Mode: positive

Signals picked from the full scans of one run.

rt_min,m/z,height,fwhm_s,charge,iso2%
7.35,111.989,2.5e1,4,-,-
7.38,130.970,6.7e1,11,-,-
7.42,396.201,2.5e1,4,-,-
7.44,110.020,2.3e1,16,-,-
7.45,115.966,1.8e1,7,-,-
7.46,128.953,5.4e1,23,-,-
7.47,186.953,4.8e1,3,-,-
7.47,130.010,2.2e1,4,-,-
7.48,130.971,5.9e1,8,-,-
7.48,141.961,4.5e1,8,-,-
7.50,186.957,3.6e1,6,-,-
7.50,111.987,2.1e1,7,-,-
7.50,139.986,1.6e1,8,-,-
7.51,323.070,4.6e1,6,-,-
7.51,294.111,2.7e1,4,-,-
7.51,115.970,1.4e1,12,-,-
7.53,147.118,5.3e1,6,-,-
7.53,283.055,2.7e1,5,-,-
7.53,283.049,3.1e1,5,-,-
7.53,324.075,1.6e1,3,-,-
7.54,612.250,6.5e1,3,-,-
7.54,154.990,1.5e1,5,-,-
7.54,111.984,1.5e1,4,-,-
7.55,613.250,4.5e1,3,1,-
7.55,211.123,1.8e1,9,-,-
7.56,737.324,2.1e1,6,-,-
7.57,151.113,2.9e1,5,-,-
7.57,313.229,2.9e1,2,-,-
7.57,736.316,2.3e1,4,-,-
7.57,597.265,1.9e1,4,-,-
7.58,596.253,3.3e1,5,-,-
7.59,369.176,5.7e1,4,-,-
7.59,1097.442,5.0e1,5,-,-
7.59,696.325,3.5e1,5,-,-
7.59,710.344,2.9e1,5,-,-
7.59,308.082,2.7e1,4,-,-
7.59,141.956,2.2e1,7,-,-
7.59,159.115,7.2e1,6,-,-
7.59,376.281,6.9e1,8,1,-
7.59,684.417,5.7e1,4,-,-
7.59,133.103,5.1e1,8,-,-
7.59,135.119,5.0e1,8,-,-
7.59,607.406,4.1e1,4,-,-
7.59,608.419,2.3e1,5,-,-
7.60,489.316,5.6e1,4,-,-
7.60,426.143,3.8e1,6,-,-
7.60,259.195,2.9e1,6,-,-
7.60,1099.465,2.0e1,4,-,-
7.60,768.261,1.5e1,3,-,-
7.60,1103.458,1.5e1,4,1,-
7.60,661.438,1.4e1,4,-,-
7.60,109.107,1.4e1,4,-,-
7.60,770.281,1.3e1,4,-,-
7.61,686.405,6.9e1,3,-,-
7.61,1100.443,3.6e1,5,-,-
7.61,697.333,1.8e1,5,-,-
7.61,111.085,1.5e1,6,-,-
7.62,712.337,5.7e1,5,-,-
7.62,508.336,4.4e1,4,-,-
7.62,186.954,3.4e1,4,-,-
7.62,1101.463,2.2e1,6,-,-
7.62,626.424,2.0e1,3,-,-
7.62,117.075,1.5e1,6,-,-
7.62,107.089,1.4e1,4,-,-
7.63,367.140,5.1e1,4,-,-
7.63,362.269,5.0e1,8,-,-
7.63,389.136,3.4e1,7,-,-
7.63,721.341,3.0e1,3,-,-
7.63,171.097,2.6e1,6,-,-
7.63,388.154,2.6e1,5,-,-
7.65,139.990,1.5e1,4,-,-
7.66,601.270,4.1e1,5,-,-
7.68,105.072,1.9e1,5,-,-
7.68,107.094,1.3e1,5,-,-
7.69,453.251,6.9e1,6,-,-
7.69,137.131,3.7e1,5,-,-
7.70,480.194,2.0e1,4,-,-
7.70,115.072,1.4e1,3,-,-
7.71,485.217,5.5e1,5,-,-
7.71,237.140,4.6e1,5,-,-
7.71,267.103,4.6e1,5,-,-
7.71,119.089,3.5e1,4,-,-
7.71,133.100,3.4e1,6,-,-
7.71,454.248,2.3e1,4,-,-
7.73,504.176,1.6e1,3,-,-
7.73,752.252,1.3e1,5,-,-
7.75,115.969,1.5e1,6,-,-
7.76,111.986,2.4e1,4,-,-
7.78,114.976,1.4e1,6,-,-
7.81,100.510,1.7e1,9,-,-
7.81,182.962,1.4e1,5,-,-
7.82,186.953,4.4e1,10,-,-
7.84,110.020,2.4e1,24,-,-
7.84,139.987,1.7e1,12,-,-
7.86,130.968,6.6e1,32,-,-
7.86,112.020,3.5e1,19,-,-
7.86,171.993,1.5e1,16,-,-
7.88,130.009,1.8e1,4,-,-
7.88,112.959,1.3e1,4,-,-
7.90,158.002,4.4e1,40,-,-
7.90,608.259,2.4e1,9,-,-
7.90,110.024,2.2e1,9,-,-
7.90,680.219,2.1e1,7,-,-
7.91,141.957,3.6e1,8,-,-
7.91,602.312,2.7e1,4,-,-
7.91,505.236,2.7e1,5,-,-
7.91,111.987,1.9e1,5,-,-
7.92,639.194,5.3e1,7,-,-
7.92,302.242,1.7e1,6,-,-
7.93,241.879,1.6e1,8,-,-
7.93,603.322,1.3e1,6,-,-
7.94,283.233,3.0e1,4,-,-
7.95,532.259,2.5e1,8,-,-
7.96,607.261,5.6e1,9,-,-
7.96,257.217,4.2e1,10,-,-
7.96,640.198,2.3e1,6,-,-
7.96,602.302,2.2e1,4,-,-
7.97,141.962,4.1e1,8,-,-
7.97,100.514,2.0e1,11,-,-
7.97,485.253,2.1e1,8,-,-
7.98,531.260,5.5e1,9,-,-
7.99,130.011,2.5e1,29,-,-
8.00,301.236,6.6e1,6,-,-
8.00,283.226,2.5e1,4,-,-
8.03,139.986,1.4e1,8,-,-
8.04,111.988,2.8e1,7,-,-
8.06,111.524,1.3e1,9,-,-
8.07,102.019,2.1e1,5,-,-
8.07,100.511,1.6e1,7,-,-
8.09,128.953,5.4e1,17,-,-
8.10,113.968,6.8e1,47,1,-
8.11,186.952,4.9e1,7,-,-
8.11,112.018,4.2e1,17,-,-
8.14,143.958,1.8e1,5,-,-
8.15,169.979,1.9e1,3,-,-
8.15,149.023,1.7e1,5,-,-
8.23,115.968,2.0e1,28,-,-
8.25,128.954,5.6e1,51,-,-
8.25,139.991,1.6e1,9,-,-
8.27,110.023,2.2e1,6,-,-
8.27,112.961,1.4e1,5,-,-
8.29,139.987,2.1e1,8,-,-
8.30,169.981,1.5e1,6,-,-
8.31,250.168,2.0e1,4,-,-
8.34,111.990,2.1e1,5,-,-
8.36,102.019,2.0e1,8,-,-
8.36,241.878,1.9e1,8,-,-
8.39,186.953,4.5e1,5,-,-
8.40,169.981,1.9e1,3,-,-
8.41,186.957,4.3e1,8,-,-
8.42,110.020,3.0e1,26,-,-
8.47,186.951,5.6e1,5,-,-
8.48,100.512,2.4e1,3,-,-
8.49,141.961,4.7e1,20,-,-
8.49,169.978,1.4e1,6,-,-
8.51,115.972,2.0e1,5,-,-
8.53,100.514,1.4e1,4,-,-
8.55,186.959,3.7e1,3,-,-
8.55,112.961,1.4e1,6,-,-
8.55,111.522,1.3e1,20,-,-
8.56,102.019,1.6e1,11,-,-
8.59,100.510,2.5e1,3,-,-
8.60,115.971,1.6e1,4,-,-
8.62,154.992,2.7e1,10,-,-
8.63,241.874,1.5e1,4,-,-
8.63,265.095,3.9e1,7,-,-
8.64,130.006,1.5e1,5,-,-
8.65,113.967,5.9e1,84,-,-
8.65,141.959,4.2e1,11,-,-
8.65,130.016,1.6e1,4,-,-
8.66,182.972,1.7e1,5,-,-
8.66,171.992,1.6e1,4,-,-
8.68,110.023,2.7e1,5,-,-
8.68,258.883,1.5e1,4,-,-
8.68,184.981,1.4e1,5,-,-
8.71,130.969,5.8e1,78,-,-
8.71,182.967,1.5e1,5,-,-
8.72,111.987,2.7e1,6,-,-
8.72,139.989,2.1e1,9,-,-
8.73,115.964,1.6e1,5,-,-
8.74,265.097,1.8e1,3,-,-
8.74,115.970,1.8e1,9,-,-
8.74,159.964,1.4e1,7,-,-
8.76,130.967,4.2e1,7,-,-
8.76,110.020,1.7e1,5,-,-
8.82,141.962,4.7e1,31,-,-
8.83,275.194,2.3e1,3,-,-
8.85,112.964,1.5e1,6,-,-
8.85,111.986,1.4e1,4,-,-
8.86,115.966,1.6e1,4,-,-
8.89,100.511,1.7e1,9,-,-
8.90,115.971,1.6e1,7,-,-
8.91,110.022,2.3e1,13,-,-
8.91,241.871,1.5e1,3,-,-
8.91,145.930,1.3e1,8,-,-
8.92,159.962,1.7e1,3,-,-
8.93,182.977,1.7e1,3,-,-
8.96,111.981,1.9e1,6,-,-
8.97,171.994,1.4e1,12,-,-
8.98,186.954,5.3e1,21,-,-
8.98,110.020,2.5e1,10,-,-
8.98,139.988,2.1e1,14,-,-
8.98,112.959,1.3e1,6,-,-
9.01,102.020,1.7e1,4,-,-
9.02,184.985,1.4e1,6,-,-
9.03,106.076,1.6e1,2,-,-
9.04,440.067,1.5e1,3,-,-
9.05,466.188,4.2e1,13,-,-
9.05,790.303,3.8e1,6,-,-
9.05,281.089,3.6e1,8,-,-
9.05,115.967,2.1e1,3,-,-
9.06,121.068,6.6e1,14,-,-
9.07,268.112,1.9e1,5,-,-
9.07,474.212,6.1e1,8,-,-
9.07,466.192,5.3e1,4,-,-
9.07,141.965,3.3e1,4,-,-
9.07,171.992,1.4e1,5,-,-
9.08,795.262,5.1e1,5,1,-
9.08,419.208,3.5e1,4,-,-
9.08,488.224,1.9e1,6,-,-
9.09,154.988,2.0e1,6,-,-
9.10,288.273,3.2e1,7,-,-
9.10,369.153,2.4e1,5,-,-
9.11,474.220,6.0e1,9,-,-
9.11,486.065,3.4e1,9,-,-
9.13,419.203,4.3e1,4,-,-
9.15,267.111,4.3e1,4,-,-
9.17,389.155,3.4e1,4,-,-
9.17,434.211,1.8e1,4,-,-
9.17,112.962,1.4e1,7,-,-
9.18,405.196,2.2e1,3,-,-
9.18,487.069,1.9e1,6,-,-
9.19,404.183,7.1e1,9,-,-
9.20,128.954,4.5e1,18,-,-
9.20,389.168,3.7e1,4,-,-
9.20,797.273,1.3e1,3,-,-
9.20,147.065,1.3e1,3,-,-
9.21,130.013,2.2e1,3,-,-
9.21,796.287,2.0e1,5,-,-
9.23,111.987,1.7e1,8,-,-
9.23,139.990,2.3e1,11,-,-
9.23,102.018,1.5e1,5,-,-
9.27,186.954,5.0e1,9,-,-
9.28,288.280,3.3e1,4,-,-
9.28,143.959,1.3e1,7,-,-
9.33,337.246,1.3e1,3,-,-
9.34,102.020,1.4e1,11,-,-
9.39,140.991,1.3e1,5,-,-
9.41,158.002,3.6e1,18,-,-
9.43,111.987,2.1e1,4,-,-
9.44,141.961,4.7e1,18,-,-
9.44,275.190,1.3e1,4,-,-
9.45,169.976,1.7e1,22,-,-
9.47,154.994,1.5e1,4,-,-
9.48,117.964,1.3e1,7,-,-
9.52,130.010,1.8e1,4,-,-
9.54,158.000,3.1e1,4,-,-
9.55,115.970,2.3e1,11,-,-
9.56,154.986,2.0e1,9,-,-
9.56,275.193,1.7e1,3,-,-
9.58,102.015,1.3e1,3,-,-
9.59,111.985,1.9e1,9,-,-
9.60,128.954,5.0e1,29,-,-
9.61,112.518,1.3e1,3,-,-
9.63,141.961,3.9e1,9,-,-
9.63,112.961,1.9e1,11,-,-
9.64,100.511,2.4e1,18,-,-
9.64,111.522,2.0e1,23,-,-
9.65,112.019,5.2e1,34,-,-
9.65,139.987,2.6e1,8,-,-
9.67,130.008,2.3e1,8,-,-
9.68,275.188,2.4e1,4,-,-
9.69,159.962,1.5e1,3,-,-
9.72,158.002,4.0e1,25,-,-
9.72,139.989,2.2e1,5,-,-
9.72,102.020,1.7e1,9,-,-
9.73,186.954,3.5e1,3,-,-
9.73,143.964,1.6e1,8,-,-
9.77,141.965,4.5e1,15,-,-
9.80,130.969,4.3e1,10,-,-
9.82,115.971,1.5e1,4,-,-
9.83,186.954,3.0e1,2,-,-
9.83,183.081,3.2e1,6,-,-
9.83,275.186,1.7e1,6,-,-
9.88,113.968,5.4e1,10,-,-
9.89,115.967,2.1e1,4,-,-
9.89,186.952,3.4e1,8,-,-
9.89,113.018,1.4e1,16,-,-
9.91,183.076,3.0e1,9,-,-
9.91,111.987,1.9e1,21,-,-
9.91,159.969,1.3e1,5,-,-
9.93,130.968,4.3e1,20,-,-
9.96,139.991,2.8e1,25,-,-
10.00,158.001,2.9e1,7,-,-
10.01,460.233,4.5e1,6,-,-
10.01,186.955,3.6e1,12,-,-
10.01,115.965,2.0e1,4,-,-
10.02,154.987,1.8e1,6,-,-
10.02,446.220,1.6e1,4,-,-
10.03,184.984,1.5e1,9,-,-
10.05,318.284,4.7e1,8,-,-
10.10,115.968,1.9e1,8,-,-
10.12,158.000,3.4e1,10,-,-
10.15,128.953,3.4e1,19,-,-
10.15,130.009,1.9e1,13,-,-
10.17,113.966,4.4e1,5,-,-
10.17,141.961,4.4e1,25,-,-
10.18,184.978,1.8e1,6,-,-
10.19,415.186,2.9e1,7,-,-
10.20,130.970,3.8e1,17,-,-
10.21,360.287,5.5e1,3,-,-
10.22,460.237,3.4e1,5,1,-
10.22,615.262,1.3e1,4,-,-
10.22,446.224,1.9e1,4,-,-
10.22,143.957,1.8e1,5,-,-
10.22,285.104,1.4e1,3,-,-
10.23,705.765,4.6e1,8,-,-
10.23,191.173,2.8e1,4,-,-
10.23,707.269,2.1e1,3,-,-
10.23,262.216,1.9e1,8,-,-
10.24,677.322,7.1e1,15,-,-
10.24,368.125,5.7e1,11,2,-
10.24,346.278,5.4e1,16,-,-
10.24,704.266,5.2e1,5,-,-
10.24,571.204,3.4e1,6,-,-
10.24,139.987,2.5e1,5,-,-
10.24,1375.586,1.9e1,11,-,-
10.24,568.202,1.9e1,3,-,-
10.24,390.302,1.5e1,4,-,-
10.25,677.313,7.1e1,6,-,-
10.25,360.293,7.0e1,14,-,-
10.25,704.777,3.6e1,6,-,-
10.25,365.627,1.7e1,6,-,-
10.26,705.275,7.1e1,9,1,-
10.26,702.285,3.1e1,8,-,-
10.26,569.209,2.7e1,5,-,-
10.26,715.275,1.5e1,5,-,-
10.26,1370.625,1.4e1,5,-,-
10.27,366.127,6.4e1,5,2,-
10.27,569.194,2.8e1,9,-,-
10.27,186.956,2.8e1,4,-,-
10.27,615.249,2.2e1,3,-,-
10.27,516.279,1.9e1,7,-,-
10.27,1043.937,1.3e1,3,-,-
10.27,141.960,3.5e1,6,-,-
10.27,158.005,2.6e1,8,-,-
10.27,355.256,2.5e1,6,-,-
10.27,678.321,2.5e1,11,-,-
10.28,367.632,4.9e1,3,-,-
10.29,515.283,4.8e1,4,-,-
10.29,139.991,2.8e1,9,-,-
10.29,661.313,2.3e1,4,-,-
10.29,115.967,1.7e1,3,-,-
10.29,111.987,1.6e1,10,-,-
10.30,297.227,1.9e1,8,-,-
10.30,779.223,1.5e1,6,-,-
10.31,571.194,3.0e1,4,-,-
10.32,704.764,2.5e1,3,-,-
10.32,130.006,1.3e1,7,-,-
10.32,159.964,1.3e1,4,-,-
10.33,404.317,4.8e1,15,-,-
10.33,405.306,1.8e1,4,-,-
10.33,113.020,1.5e1,3,-,-
10.35,115.965,2.1e1,4,-,-
10.37,706.775,1.6e1,3,-,-
10.37,728.212,1.5e1,5,-,-
10.37,154.991,1.4e1,7,-,-
10.38,477.245,5.9e1,7,-,-
10.38,366.122,5.1e1,4,-,-
10.38,336.247,3.2e1,3,-,-
10.38,261.214,7.0e1,7,-,-
10.38,368.621,1.6e1,4,-,-
10.39,367.629,3.4e1,5,-,-
10.39,115.969,2.0e1,8,-,-
10.39,1032.429,1.7e1,4,-,-
10.39,571.204,1.6e1,5,-,-
10.39,285.107,1.4e1,4,-,-
10.40,731.223,6.9e1,4,-,-
10.40,337.219,4.4e1,7,-,-
10.41,100.510,2.3e1,6,-,-
10.42,492.237,3.4e1,5,-,-
10.42,706.293,2.9e1,5,-,-
10.43,285.114,1.3e1,7,-,-
10.44,184.982,1.7e1,7,-,-
10.44,241.876,1.3e1,7,-,-
10.44,113.967,4.1e1,19,-,-
10.44,406.154,1.6e1,4,-,-
10.44,405.311,1.5e1,4,-,-
10.45,477.242,5.1e1,4,-,-
10.45,521.226,5.0e1,4,-,-
10.45,696.348,3.4e1,5,-,-
10.45,733.237,3.3e1,2,-,-
10.46,366.128,4.8e1,9,2,-
10.46,705.779,4.4e1,12,-,-
10.46,704.262,4.1e1,6,-,-
10.46,1375.576,2.6e1,5,-,-
10.46,633.228,2.4e1,5,-,-
10.46,661.305,2.2e1,2,-,-
10.46,572.201,1.8e1,4,-,-
10.47,704.272,5.2e1,7,2,-
